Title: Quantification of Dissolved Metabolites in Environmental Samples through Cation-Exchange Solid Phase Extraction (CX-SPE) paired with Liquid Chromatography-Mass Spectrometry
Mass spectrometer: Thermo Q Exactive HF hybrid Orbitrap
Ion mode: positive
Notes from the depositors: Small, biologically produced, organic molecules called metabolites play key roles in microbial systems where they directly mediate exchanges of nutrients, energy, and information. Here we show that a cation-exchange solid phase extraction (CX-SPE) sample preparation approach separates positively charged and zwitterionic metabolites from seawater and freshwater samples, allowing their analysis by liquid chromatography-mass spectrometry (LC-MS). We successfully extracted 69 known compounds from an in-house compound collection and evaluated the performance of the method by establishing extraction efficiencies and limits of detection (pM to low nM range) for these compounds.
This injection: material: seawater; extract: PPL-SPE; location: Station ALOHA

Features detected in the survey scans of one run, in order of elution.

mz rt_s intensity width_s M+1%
102.055 551 2.3e4 79 -
386.181 551 2.2e4 22 -
388.196 551 2.2e4 23 -
398.181 551 2.1e4 20 -
152.071 551 2.0e4 7 -
140.057 551 2.0e4 12 -
149.060 551 1.9e4 11 -
242.139 551 1.9e4 10 -
294.033 552 1.2e5 33 -
351.991 552 7.4e4 29 -
409.950 552 5.1e4 26 -
288.144 552 2.3e4 26 -
97.065 552 2.2e4 7 -
118.111 552 2.1e4 15 -
266.102 552 2.0e4 9 -
312.276 552 1.8e4 8 -
209.154 552 1.7e4 36 -
162.076 553 8.1e4 23 -
216.096 553 2.9e4 14 -
123.044 553 2.6e4 8 -
342.155 553 2.5e4 6 -
196.097 553 2.2e4 10 -
714.028 553 2.1e4 6 -
396.166 553 2.0e4 4 -
328.139 553 2.0e4 6 -
170.027 553 2.0e4 21 -
126.055 553 1.8e4 8 -
105.045 554 1.0e5 10 -
216.124 555 1.8e5 5 -
155.082 555 1.7e5 10 -
123.056 555 1.7e5 5 -
188.093 555 1.5e5 6 -
239.149 555 1.4e5 5 -
229.120 555 1.3e5 8 -
107.061 555 1.3e5 5 -
236.150 555 1.2e5 5 -
94.066 555 1.2e5 6 -
230.140 555 1.2e5 6 -
228.123 555 1.1e5 13 -
243.135 555 1.0e5 5 -
121.076 555 1.0e5 5 -
252.145 555 1.0e5 6 -
273.147 555 9.5e4 6 -
241.120 555 9.5e4 6 -
405.054 555 9.3e4 154 -
215.103 555 8.2e4 9 -
323.057 555 8.0e4 23 -
396.395 555 7.7e4 121 -
288.156 555 6.7e4 21 -
245.151 555 6.6e4 8 -
382.130 555 6.1e4 7 -
212.900 555 5.9e4 47 -
226.108 555 5.4e4 9 -
96.081 555 5.3e4 9 -
315.158 555 4.9e4 36 -
260.114 555 4.9e4 6 -
153.066 555 4.4e4 9 -
371.092 555 4.3e4 13 -
88.087 556 2.0e5 3 -
143.082 556 2.0e5 4 -
134.071 556 2.0e5 6 -
204.125 556 1.8e5 5 -
157.097 556 1.8e5 5 -
180.113 556 1.7e5 6 -
69.045 556 1.7e5 5 -
146.093 556 1.6e5 4 -
187.108 556 1.6e5 5 -
232.120 556 1.6e5 4 -
96.056 556 1.6e5 5 -
153.077 556 1.6e5 5 -
176.093 556 1.6e5 5 -
153.102 556 1.5e5 4 -
189.114 556 1.5e5 5 -
182.093 556 1.5e5 4 -
144.077 556 1.4e5 6 -
141.114 556 1.4e5 4 -
246.135 556 1.4e5 4 -
195.088 556 1.4e5 6 -
185.104 556 1.4e5 4 -
160.108 556 1.4e5 6 -
198.124 556 1.3e5 5 -
171.088 556 1.2e5 6 -
89.035 556 1.1e5 5 -
137.071 556 1.1e5 6 -
139.123 556 1.1e5 4 -
86.072 556 1.0e5 4 -
238.130 556 1.0e5 5 -
135.067 556 1.0e5 6 -
173.103 556 9.9e4 6 -
227.175 556 9.6e4 5 -
169.097 556 9.5e4 5 -
204.088 556 9.5e4 4 -
221.115 556 9.4e4 6 -
143.093 556 9.1e4 6 -
221.140 556 8.8e4 5 -
245.115 556 8.5e4 3 -
151.087 556 8.1e4 5 -
262.130 556 7.7e4 5 -
248.114 556 7.0e4 6 -
244.119 556 7.0e4 6 -
174.087 556 6.6e4 10 -
161.092 556 6.0e4 5 -
279.157 556 5.5e4 5 -
68.050 556 5.1e4 8 -
217.108 556 4.2e4 9 -
182.081 558 1.3e5 13 -
165.055 558 3.6e4 14 -
184.060 558 3.1e4 11 -
116.071 559 1.1e5 16 -
139.988 559 2.0e4 4 -
168.069 561 1.2e5 58 -
123.115 562 3.0e4 4 -
164.093 563 1.1e5 6 -
283.129 563 3.9e4 13 -
161.092 563 3.2e4 7 -
448.194 563 2.8e4 10 -
117.066 564 2.0e5 6 -
116.082 564 2.0e5 5 -
139.098 564 2.0e5 5 -
156.113 564 1.9e5 5 -
155.093 564 1.9e5 5 -
145.097 564 1.7e5 5 -
99.067 564 1.7e5 5 -
152.118 564 1.7e5 5 -
167.093 564 1.6e5 6 -
131.082 564 1.6e5 6 -
183.124 564 1.5e5 5 -
181.109 564 1.5e5 5 -
155.129 564 1.5e5 5 -
157.108 564 1.4e5 5 -
114.067 564 1.4e5 5 -
141.102 564 1.4e5 5 -
179.093 564 1.3e5 6 -
170.093 564 1.3e5 5 -
193.109 564 1.3e5 5 -
178.109 564 1.2e5 5 -
194.104 564 1.2e5 5 -
100.051 564 1.2e5 5 -
167.129 564 1.1e5 5 -
208.119 564 1.1e5 6 -
113.083 564 1.1e5 5 -
88.087 564 1.1e5 5 -
170.129 564 1.1e5 5 -
139.087 564 1.0e5 9 -
127.098 564 1.0e5 5 -
171.124 564 9.8e4 8 -
182.129 564 9.3e4 7 -
146.093 564 9.2e4 6 -
177.114 564 8.6e4 6 -
192.125 564 8.1e4 7 -
195.124 564 7.8e4 12 -
197.140 564 7.5e4 7 -
143.118 564 7.4e4 6 -
169.145 564 7.3e4 5 -
185.140 564 5.1e4 6 -
148.097 564 3.0e4 12 -
227.421 564 2.6e4 41 -
329.280 564 2.2e4 8 -
123.067 565 1.4e5 6 -
141.113 565 6.1e4 6 -
412.390 565 3.4e4 9 -
105.045 566 1.0e5 8 -
152.046 567 4.8e4 9 -
400.160 567 3.1e4 41 -
79.042 567 3.0e4 45 -
414.176 567 3.0e4 12 -
398.181 567 2.9e4 17 -
116.107 568 3.5e4 16 -
172.153 568 2.5e4 10 -
128.107 569 3.9e4 48 -
216.095 569 3.5e4 34 -
288.290 569 3.3e4 114 -
416.216 569 2.9e4 11 -
158.081 569 2.4e4 17 -
316.139 569 2.1e4 7 -
337.126 569 1.9e4 6 -
91.095 569 1.9e4 13 -
226.108 570 2.6e4 19 -
311.124 570 2.5e4 27 -
312.144 570 2.3e4 11 -
105.045 571 1.1e5 38 -
256.821 571 2.3e4 9 -
374.144 572 2.6e4 12 -
198.862 572 2.3e4 13 -
184.060 572 1.9e4 7 -
275.278 572 1.8e4 9 -
245.186 573 4.4e4 16 -
163.075 574 3.0e4 22 -
122.060 574 2.7e4 9 -
98.985 574 2.6e4 6 -
90.061 574 2.3e4 7 -
398.144 574 2.3e4 14 -
212.324 574 2.1e4 30 -
721.020 574 1.9e4 5 -
144.102 575 8.6e4 55 -
146.118 575 4.8e4 27 -
346.150 575 2.3e4 12 -
154.094 575 2.1e4 5 -
318.939 575 2.1e4 10 -
288.145 575 2.0e4 8 -
96.922 576 4.0e4 45 -
432.238 576 3.1e4 57 -
246.243 576 3.0e4 10 -
402.176 576 2.7e4 10 -
428.191 576 2.2e4 8 -
325.139 576 2.0e4 35 -
330.155 576 2.0e4 15 -
474.268 576 3.1e4 5 -
196.068 576 2.0e4 7 -
93.022 577 1.9e5 17 -
105.070 577 2.1e4 10 -
380.173 578 2.8e4 28 -
265.118 578 2.5e4 11 -
123.081 578 2.5e4 11 -
553.559 578 2.4e4 4 -
121.029 578 2.1e4 15 -
211.294 579 6.5e4 48 -
370.150 579 3.3e4 17 -
182.129 579 2.3e4 7 -
105.091 580 4.0e4 32 -
143.118 580 3.8e4 10 -
178.058 580 3.1e4 25 -
120.056 580 2.8e4 6 -
93.034 580 2.7e4 10 -
309.108 580 2.5e4 7 -
230.248 580 2.2e4 7 -
396.009 581 6.7e4 26 -
121.076 581 2.6e4 8 -
720.980 581 2.4e4 5 -
185.993 581 2.2e4 8 -
166.086 582 3.9e4 12 -
229.120 582 3.5e4 17 -
384.165 582 2.9e4 17 -
107.071 582 2.6e4 25 -
145.076 582 2.5e4 14 -
505.222 582 2.5e4 6 -
187.144 583 3.0e4 31 -
328.140 583 2.8e4 10 -
386.145 583 2.7e4 13 -
396.167 583 2.1e4 6 -
181.999 584 8.6e4 27 -
447.692 584 6.0e4 25 -
292.000 584 3.8e4 29 -
532.721 584 3.4e4 23 -
210.113 584 2.7e4 5 -
368.028 584 2.4e4 17 -
143.082 585 1.2e5 13 -
133.063 585 4.3e4 25 -
299.160 585 2.9e4 45 -
360.129 585 2.7e4 10 -
726.011 585 2.5e4 7 -
211.934 585 2.2e4 6 -
211.867 585 2.2e4 21 -
399.042 585 2.2e4 16 -
142.098 586 1.1e5 6 -
157.109 586 4.7e4 10 -
229.155 586 4.4e4 13 -
141.102 586 3.9e4 7 -
89.035 586 2.8e4 16 -
239.149 586 2.7e4 19 -
141.114 586 2.6e4 9 -
721.020 586 2.2e4 7 -
222.113 586 2.0e4 23 -
451.009 587 6.2e4 28 -
158.154 587 5.7e4 57 -
391.961 587 4.5e4 26 -
140.986 587 2.8e4 13 -
421.048 587 2.6e4 28 -
661.060 587 2.5e4 8 -
314.779 587 2.1e4 17 -
213.160 587 1.9e4 9 -
345.003 588 1.9e5 36 -
398.006 588 7.0e4 25 -
429.198 588 3.4e4 32 -
286.044 588 2.0e4 10 -
271.152 589 1.6e5 52 -
500.054 589 5.5e4 12 -
553.539 589 3.7e4 22 -
470.558 589 2.9e4 15 -
877.069 589 2.8e4 11 -
208.097 589 2.7e4 15 -
358.149 589 2.6e4 14 -
185.993 589 2.5e4 10 -
314.983 589 2.5e4 12 -
229.072 589 2.0e4 7 -
339.048 590 1.7e5 19 -
183.996 590 8.0e4 31 -
472.556 590 5.8e4 12 -
552.560 590 5.3e4 22 -
367.548 590 5.0e4 11 -
469.705 590 2.8e4 44 -
138.055 590 2.1e4 9 -
603.066 590 1.0e5 22 -
366.549 590 7.2e4 16 -
554.537 590 5.9e4 10 -
714.546 590 4.4e4 14 -
665.019 590 3.4e4 24 -
348.166 590 2.4e4 7 -
346.150 590 2.1e4 15 -
737.990 590 1.8e4 11 -
504.012 591 9.2e4 21 -
872.076 591 8.5e4 12 -
312.547 591 8.2e4 16 -
449.012 591 5.7e4 19 -
473.554 591 5.2e4 12 -
394.012 591 3.6e4 28 -
601.069 591 2.8e4 16 -
194.010 591 2.8e4 23 -
229.121 591 2.6e4 6 -
91.042 591 2.2e4 6 -
555.536 592 9.1e4 8 -
272.144 592 8.7e4 56 -
88.064 592 8.5e4 26 -
71.038 592 8.1e4 20 -
394.048 592 5.6e4 23 -
416.556 592 4.8e4 19 -
521.217 592 4.4e4 23 -
363.553 592 4.4e4 16 -
551.561 592 4.3e4 21 -
346.038 592 4.0e4 8 -
90.061 592 3.3e4 16 -
158.081 592 2.7e4 6 -
131.163 592 2.4e4 29 -
196.007 592 2.3e4 8 -
447.015 592 2.0e4 8 -
406.056 592 1.7e4 7 -
341.045 593 1.1e5 21 -
230.047 593 8.7e4 20 -
874.074 593 8.6e4 16 -
364.552 593 8.3e4 14 -
502.016 593 7.9e4 22 -
549.065 593 7.1e4 17 -
548.066 593 4.6e4 16 -
733.996 593 4.6e4 27 -
712.032 593 3.8e4 31 -
870.078 593 3.8e4 10 -
557.015 593 3.8e4 7 -
735.993 593 3.7e4 25 -
183.035 593 3.7e4 19 -
198.011 593 3.4e4 31 -
256.821 593 3.1e4 13 -
445.055 594 2.0e5 17 -
722.017 594 1.9e5 27 -
447.052 594 1.7e5 11 -
656.070 594 1.4e5 21 -
419.552 594 1.4e5 13 -
289.041 594 1.3e5 21 -
664.058 594 1.2e5 20 -
232.044 594 9.6e4 23 -
875.071 594 9.5e4 10 68
417.555 594 8.9e4 13 -
506.010 594 6.6e4 22 -
716.542 594 6.4e4 12 -
666.055 594 5.6e4 17 -
611.055 594 5.5e4 19 -
502.051 594 5.0e4 13 -
498.057 594 4.4e4 19 -
711.569 594 4.3e4 19 -
554.558 594 4.3e4 16 -
390.054 594 4.2e4 14 -
507.046 594 3.5e4 15 -
156.984 594 3.5e4 41 -
73.035 594 3.4e4 21 -
819.073 594 3.0e4 8 -
154.050 594 2.8e4 14 -
667.017 594 2.7e4 10 -
341.527 594 2.7e4 13 -
550.563 594 2.7e4 9 -
821.069 594 2.5e4 10 -
726.011 594 2.4e4 8 -
93.034 594 2.0e4 94 -
370.150 594 1.7e4 16 -
344.041 595 2.0e5 21 -
662.061 595 1.9e5 20 -
714.028 595 1.6e5 27 -
102.128 595 1.3e5 24 -
418.553 595 1.2e5 16 -
606.062 595 1.2e5 15 -
420.550 595 1.1e5 12 44
452.045 595 1.1e5 21 -
337.051 595 1.0e5 21 -
347.000 595 9.8e4 33 -
539.227 595 9.2e4 29 -
365.550 595 8.4e4 10 -
724.014 595 8.0e4 33 -
392.051 595 7.9e4 16 -
449.048 595 7.8e4 12 -
604.065 595 7.0e4 14 -
313.546 595 6.8e4 19 -
471.557 595 6.4e4 9 -
717.541 595 6.2e4 7 58
310.550 595 5.7e4 14 -
713.568 595 5.6e4 18 67
558.051 595 5.5e4 15 -
234.041 595 4.3e4 28 -
400.003 595 3.8e4 32 -
474.552 595 3.8e4 10 -
453.006 595 3.6e4 27 -
731.999 595 3.5e4 28 -
162.113 595 3.2e4 17 -
